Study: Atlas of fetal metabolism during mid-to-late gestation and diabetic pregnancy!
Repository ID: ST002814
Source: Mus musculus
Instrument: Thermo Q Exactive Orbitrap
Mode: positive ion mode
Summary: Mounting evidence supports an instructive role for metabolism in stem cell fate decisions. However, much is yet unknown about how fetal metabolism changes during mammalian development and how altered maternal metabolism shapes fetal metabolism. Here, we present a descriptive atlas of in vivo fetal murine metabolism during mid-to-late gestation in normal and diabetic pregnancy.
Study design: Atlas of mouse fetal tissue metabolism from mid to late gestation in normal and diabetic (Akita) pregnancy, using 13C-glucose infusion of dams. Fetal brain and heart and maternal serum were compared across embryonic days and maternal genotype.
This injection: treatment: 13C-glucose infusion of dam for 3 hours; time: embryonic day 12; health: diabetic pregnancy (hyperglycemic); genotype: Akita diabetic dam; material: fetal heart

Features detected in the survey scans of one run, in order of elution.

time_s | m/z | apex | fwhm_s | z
981 | 97.9916 | 3.6e4 | 641 | -
981 | 251.9773 | 9.9e3 | 188 | -
981 | 261.9451 | 8.5e3 | 284 | -
981 | 195.9737 | 7.5e3 | 240 | -
981 | 199.9896 | 5.8e3 | 188 | -
981 | 175.9896 | 5.7e3 | 122 | -
981 | 118.0907 | 5.1e3 | 225 | -
981 | 90.1110 | 5.1e3 | 176 | -
981 | 204.1593 | 4.7e3 | 58 | -
981 | 141.0656 | 4.2e3 | 41 | -
981 | 227.1997 | 4.1e3 | 55 | -
985 | 291.0677 | 2.6e4 | 416 | -
985 | 212.1357 | 2.1e4 | 92 | -
985 | 346.9807 | 7.1e3 | 146 | -
985 | 250.1793 | 5.4e3 | 38 | -
985 | 78.9561 | 5.0e3 | 44 | -
985 | 217.0066 | 4.7e3 | 72 | -
985 | 276.0534 | 4.6e3 | 136 | -
985 | 172.1095 | 4.4e3 | 24 | -
988 | 245.0193 | 9.1e3 | 195 | -
988 | 180.0024 | 7.2e3 | 160 | -
988 | 300.1937 | 5.6e3 | 146 | -
988 | 199.0142 | 4.1e3 | 48 | -
991 | 137.9836 | 5.2e4 | 327 | -
991 | 102.0131 | 5.7e3 | 177 | -
991 | 216.0475 | 5.6e3 | 167 | -
991 | 144.0427 | 5.4e3 | 133 | -
991 | 314.1782 | 4.5e3 | 41 | -
991 | 223.9794 | 4.4e3 | 71 | -
995 | 273.9591 | 2.7e4 | 205 | -
995 | 274.9928 | 1.4e4 | 201 | -
995 | 239.9634 | 1.1e4 | 273 | -
995 | 351.9361 | 9.4e3 | 177 | -
995 | 220.9188 | 6.3e3 | 208 | -
995 | 171.0879 | 5.6e3 | 160 | -
995 | 189.1482 | 5.5e3 | 119 | -
995 | 198.0164 | 5.2e3 | 41 | -
995 | 138.0660 | 5.1e3 | 41 | -
995 | 139.0751 | 4.5e3 | 68 | -
998 | 139.0176 | 1.4e5 | 337 | -
998 | 212.0632 | 5.6e4 | 37 | -
998 | 174.0006 | 1.2e4 | 191 | -
998 | 196.9664 | 9.7e3 | 215 | -
998 | 219.9706 | 7.5e3 | 153 | -
998 | 418.8917 | 7.5e3 | 194 | -
998 | 359.9206 | 6.5e3 | 167 | -
998 | 213.1316 | 6.3e3 | 109 | -
998 | 166.0859 | 5.7e3 | 157 | -
998 | 240.0473 | 5.3e3 | 102 | -
998 | 240.9975 | 5.3e3 | 222 | -
998 | 175.1074 | 5.2e3 | 48 | -
998 | 253.9661 | 4.9e3 | 71 | -
998 | 259.9621 | 4.9e3 | 133 | -
998 | 136.9459 | 4.2e3 | 44 | -
998 | 179.1062 | 3.8e3 | 17 | -
1002 | 143.0393 | 1.1e5 | 253 | -
1002 | 258.1188 | 4.3e4 | 48 | -
1002 | 212.1800 | 2.1e4 | 38 | -
1002 | 203.9932 | 6.6e3 | 163 | -
1002 | 124.0037 | 5.3e3 | 174 | -
1002 | 174.0130 | 4.8e3 | 37 | -
1005 | 198.0006 | 2.7e4 | 218 | -
1005 | 197.1531 | 5.4e3 | 102 | -
1005 | 164.0494 | 4.1e3 | 27 | -
1009 | 162.0702 | 8.1e3 | 242 | -
1009 | 271.0895 | 8.1e3 | 198 | -
1009 | 284.2938 | 4.8e3 | 44 | -
1009 | 277.9567 | 4.6e3 | 44 | -
1012 | 197.0165 | 5.3e4 | 222 | -
1012 | 222.9457 | 7.3e3 | 187 | -
1012 | 450.0092 | 7.0e3 | 181 | -
1012 | 223.9857 | 5.9e3 | 218 | -
1016 | 215.9729 | 2.1e4 | 194 | -
1016 | 118.1202 | 5.2e3 | 31 | -
1016 | 263.9598 | 4.3e3 | 27 | -
1016 | 80.0499 | 4.3e3 | 82 | -
1019 | 212.0600 | 7.3e4 | 75 | -
1019 | 219.9823 | 3.6e4 | 215 | -
1019 | 212.1392 | 1.4e4 | 17 | -
1019 | 300.9224 | 7.7e3 | 163 | -
1019 | 254.0628 | 7.4e3 | 212 | -
1019 | 199.9796 | 5.8e3 | 24 | -
1019 | 299.2571 | 5.4e3 | 68 | -
1019 | 536.1632 | 4.1e3 | 34 | -
1022 | 212.0517 | 2.2e4 | 20 | -
1022 | 199.9955 | 2.0e4 | 205 | -
1022 | 212.1111 | 1.2e4 | 78 | -
1022 | 157.0282 | 1.2e4 | 440 | -
1022 | 260.9969 | 1.1e4 | 177 | -
1022 | 120.0236 | 9.8e3 | 201 | -
1022 | 374.9021 | 8.7e3 | 198 | -
1022 | 269.0037 | 5.9e3 | 126 | -
1022 | 304.9862 | 4.8e3 | 44 | -
1022 | 182.1172 | 4.1e3 | 20 | -
1022 | 155.9898 | 4.0e3 | 20 | -
1026 | 201.1120 | 8.5e3 | 314 | -
1026 | 156.0024 | 8.0e3 | 153 | -
1026 | 198.1486 | 4.6e3 | 65 | -
1026 | 135.0802 | 4.4e3 | 75 | -
1029 | 447.3453 | 4.9e3 | 65 | -
1029 | 166.0495 | 4.2e3 | 27 | -
1032 | 212.1308 | 4.8e4 | 27 | -
1032 | 142.0053 | 3.0e4 | 191 | -
1032 | 212.0808 | 2.5e4 | 65 | -
1032 | 173.0166 | 1.3e4 | 184 | -
1032 | 250.9935 | 1.2e4 | 188 | -
1032 | 208.1542 | 5.7e3 | 139 | -
1032 | 240.9179 | 4.6e3 | 64 | -
1032 | 154.0859 | 4.4e3 | 37 | -
1036 | 294.0551 | 1.2e4 | 180 | -
1036 | 211.1690 | 4.8e3 | 31 | -
1036 | 343.8937 | 4.7e3 | 24 | -
1036 | 78.9561 | 4.7e3 | 44 | -
1039 | 274.9432 | 8.5e3 | 198 | -
1039 | 278.9271 | 7.4e3 | 95 | -
1039 | 139.0751 | 3.9e3 | 24 | -
1043 | 212.0130 | 4.3e4 | 27 | -
1043 | 212.0727 | 2.2e4 | 37 | -
1043 | 212.1190 | 1.2e4 | 41 | -
1046 | 195.9823 | 2.6e4 | 198 | -
1046 | 296.9252 | 1.9e4 | 184 | -
1046 | 356.0049 | 1.5e4 | 304 | -
1046 | 340.9145 | 1.4e4 | 191 | -
1046 | 222.9205 | 9.5e3 | 304 | -
1046 | 218.8949 | 9.3e3 | 304 | -
1046 | 143.0700 | 6.2e3 | 92 | -
1046 | 384.9043 | 6.1e3 | 126 | -
1046 | 220.9371 | 4.5e3 | 17 | -
1046 | 91.0541 | 4.3e3 | 24 | -
1046 | 331.0012 | 4.3e3 | 54 | -
1049 | 178.9683 | 1.3e4 | 143 | -
1053 | 218.9481 | 3.4e4 | 126 | -
1053 | 262.9377 | 1.2e4 | 105 | -
1053 | 264.9330 | 1.1e4 | 54 | -
1053 | 215.0758 | 1.1e4 | 443 | -
1053 | 260.9111 | 8.3e3 | 129 | -
1053 | 158.1417 | 7.7e3 | 40 | -
1053 | 181.1220 | 4.2e3 | 58 | -
1053 | 321.9118 | 3.6e3 | 24 | -
1056 | 212.1782 | 3.8e4 | 31 | -
1056 | 198.9614 | 1.3e4 | 126 | -
1056 | 214.9386 | 8.9e3 | 92 | -
1056 | 306.9275 | 8.5e3 | 143 | -
1056 | 200.9503 | 7.9e3 | 92 | -
1056 | 380.0200 | 7.5e3 | 187 | -
1056 | 334.0475 | 6.2e3 | 88 | -
1056 | 300.9092 | 6.0e3 | 38 | -
1056 | 406.2211 | 5.9e3 | 20 | -
1056 | 258.9280 | 5.2e3 | 44 | -
1056 | 422.8627 | 5.0e3 | 38 | -
1056 | 180.9036 | 4.8e3 | 95 | -
1056 | 234.0891 | 4.5e3 | 27 | -
1056 | 159.1013 | 4.3e3 | 58 | -
1056 | 255.2312 | 3.9e3 | 20 | -
1056 | 314.1784 | 3.9e3 | 31 | -
1056 | 232.1901 | 3.8e3 | 31 | -
1060 | 136.9496 | 2.6e4 | 204 | -
1060 | 406.8864 | 1.1e4 | 61 | -
1060 | 369.2517 | 8.5e3 | 40 | -
1060 | 238.8977 | 6.9e3 | 89 | -
1060 | 284.8663 | 5.4e3 | 31 | -
1060 | 224.9407 | 4.9e3 | 89 | -
1060 | 260.8791 | 4.8e3 | 31 | -
1060 | 125.0960 | 4.8e3 | 58 | -
1063 | 256.0582 | 6.0e4 | 324 | 1
1063 | 120.9722 | 4.8e4 | 290 | -
1063 | 162.9287 | 4.4e4 | 242 | -
1063 | 203.9553 | 4.4e4 | 304 | -
1063 | 184.9609 | 2.0e4 | 68 | -
1063 | 244.9018 | 7.7e3 | 65 | -
1063 | 180.1468 | 7.6e3 | 34 | -
1063 | 281.9445 | 6.3e3 | 129 | -
1063 | 160.9298 | 5.9e3 | 34 | -
1063 | 118.0056 | 5.9e3 | 68 | -
1063 | 101.0599 | 5.2e3 | 81 | -
1063 | 238.9541 | 4.4e3 | 17 | -
1067 | 186.9437 | 8.4e4 | 58 | 1
1067 | 362.8968 | 1.2e4 | 85 | -
1067 | 126.0524 | 8.5e3 | 280 | -
1067 | 188.0267 | 7.5e3 | 75 | -
1067 | 122.9697 | 5.7e3 | 284 | -
1067 | 146.9253 | 4.8e3 | 24 | -
1067 | 223.0499 | 4.7e3 | 24 | -
1067 | 164.9202 | 4.6e3 | 34 | -
1070 | 144.9272 | 6.8e4 | 54 | -
1070 | 164.9297 | 5.0e4 | 61 | -
1070 | 228.9504 | 2.8e4 | 68 | -
1070 | 186.9115 | 2.1e4 | 44 | -
1070 | 280.9105 | 1.3e4 | 51 | -
1070 | 284.9195 | 1.0e4 | 47 | -
1070 | 328.9092 | 9.6e3 | 47 | -
1070 | 252.0245 | 9.2e3 | 37 | -
1070 | 240.9426 | 7.7e3 | 41 | -
1070 | 395.9971 | 7.3e3 | 153 | -
1070 | 161.9984 | 7.3e3 | 311 | -
1070 | 306.9016 | 7.1e3 | 34 | -
1070 | 255.0683 | 5.7e3 | 44 | -
1070 | 240.9300 | 5.4e3 | 27 | -
1070 | 205.1179 | 4.8e3 | 37 | -
1070 | 230.1743 | 4.3e3 | 34 | -
